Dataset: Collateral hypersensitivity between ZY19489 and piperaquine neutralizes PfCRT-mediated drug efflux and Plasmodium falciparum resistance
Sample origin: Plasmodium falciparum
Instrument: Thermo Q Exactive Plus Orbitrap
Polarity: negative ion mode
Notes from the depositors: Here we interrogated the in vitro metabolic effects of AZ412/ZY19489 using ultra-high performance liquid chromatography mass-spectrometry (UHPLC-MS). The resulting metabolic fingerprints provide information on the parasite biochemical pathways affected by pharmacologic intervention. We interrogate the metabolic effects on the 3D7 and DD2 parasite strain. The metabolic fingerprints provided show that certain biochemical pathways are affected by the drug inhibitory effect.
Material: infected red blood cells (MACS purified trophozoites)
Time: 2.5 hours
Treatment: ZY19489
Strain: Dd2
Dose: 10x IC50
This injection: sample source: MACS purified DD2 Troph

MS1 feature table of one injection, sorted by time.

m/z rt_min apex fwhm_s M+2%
256.229 16.12 2.9e5 8 -
428.132 16.13 6.6e4 9 -
333.112 16.20 9.1e4 6 33
343.140 16.21 2.6e5 7 -
411.146 16.21 6.9e4 7 -
652.212 16.25 1.5e5 7 7
272.115 16.27 2.7e5 6 -
340.261 16.31 6.4e4 9 -
371.060 16.32 4.0e5 7 5
260.187 16.32 9.4e4 21 -
270.208 16.36 2.2e5 10 -
385.308 16.37 1.3e5 10 -
399.324 16.38 2.4e5 14 -
356.209 16.38 1.4e5 11 -
300.219 16.38 1.1e5 12 -
270.135 16.39 1.6e5 8 -
268.229 16.39 1.2e5 9 -
254.213 16.40 1.3e5 8 -
261.042 16.41 2.5e5 16 -
305.049 16.41 7.5e4 15 -
262.038 16.42 4.3e5 16 -
263.035 16.42 2.8e5 15 -
302.198 16.42 2.1e5 10 -
364.214 16.42 1.9e5 6 -
306.046 16.42 9.9e4 17 -
382.224 16.42 9.6e4 5 -
260.046 16.42 8.9e4 15 -
378.229 16.42 8.1e4 5 -
475.355 16.42 7.5e4 5 -
372.903 16.42 7.1e4 46 -
293.080 16.43 1.8e5 5 -
260.151 16.43 7.2e4 26 -
298.239 16.44 1.3e5 10 -
256.120 16.47 8.1e4 31 -
292.139 16.47 6.7e4 7 -
284.224 16.48 1.1e5 15 -
397.308 16.50 1.5e5 10 -
316.141 16.51 1.2e5 12 -
273.182 16.54 8.2e4 9 -
250.182 16.55 1.1e5 7 -
415.319 16.55 1.0e5 12 -
594.006 16.56 9.4e4 7 -
358.224 16.57 1.2e5 15 -
285.255 16.57 1.0e5 14 -
317.120 16.61 1.1e5 8 13
432.261 16.61 9.5e4 7 -
333.193 16.61 9.5e4 10 -
515.407 16.61 7.5e4 9 -
402.251 16.61 6.6e4 15 -
273.114 16.62 4.7e5 9 17
327.199 16.62 2.8e5 5 -
388.271 16.62 1.8e5 10 -
316.124 16.62 1.0e5 8 -
341.195 16.62 9.8e4 6 13
271.121 16.62 8.7e4 9 35
326.203 16.62 6.8e4 5 -
272.117 16.63 3.4e5 9 21
357.049 16.63 9.3e4 8 -
287.129 16.63 7.9e4 9 -
265.128 16.64 4.2e5 10 -
535.085 16.64 2.8e5 7 -
264.131 16.64 2.0e5 10 18
517.423 16.65 1.8e5 8 4
446.350 16.66 7.5e4 7 -
296.187 16.67 2.7e5 9 -
392.265 16.69 1.4e5 11 -
261.135 16.71 1.4e5 7 -
290.198 16.72 6.5e4 33 -
256.156 16.73 1.7e5 8 -
300.218 16.75 9.8e4 11 -
292.177 16.75 6.7e4 10 -
282.148 16.78 2.4e5 9 30
360.182 16.78 1.9e5 10 9
359.186 16.78 1.4e5 10 17
272.168 16.78 9.3e4 13 -
387.287 16.78 9.2e4 10 -
350.219 16.78 6.6e4 10 -
300.182 16.81 8.6e4 10 -
264.245 16.81 6.5e4 12 -
287.198 16.84 3.5e5 14 -
268.229 16.87 1.7e5 20 -
357.313 16.89 5.0e5 25 2
808.120 16.92 1.6e5 7 6
259.167 16.93 3.6e5 13 -
359.126 16.95 1.4e5 7 -
328.250 16.96 6.5e4 10 -
413.339 17.03 1.2e5 13 -
459.309 17.03 7.7e4 9 -
294.133 17.05 1.5e5 8 -
634.322 17.09 4.4e5 9 6
317.158 17.09 3.3e5 9 25
302.198 17.11 3.3e5 16 -
326.198 17.11 1.6e5 11 -
355.261 17.19 4.0e5 9 2
285.255 17.19 2.1e5 14 -
345.276 17.19 1.7e5 15 -
258.135 17.20 1.6e5 11 -
254.140 17.25 4.1e5 7 -
268.120 17.25 2.6e5 6 -
358.224 17.25 1.4e5 10 -
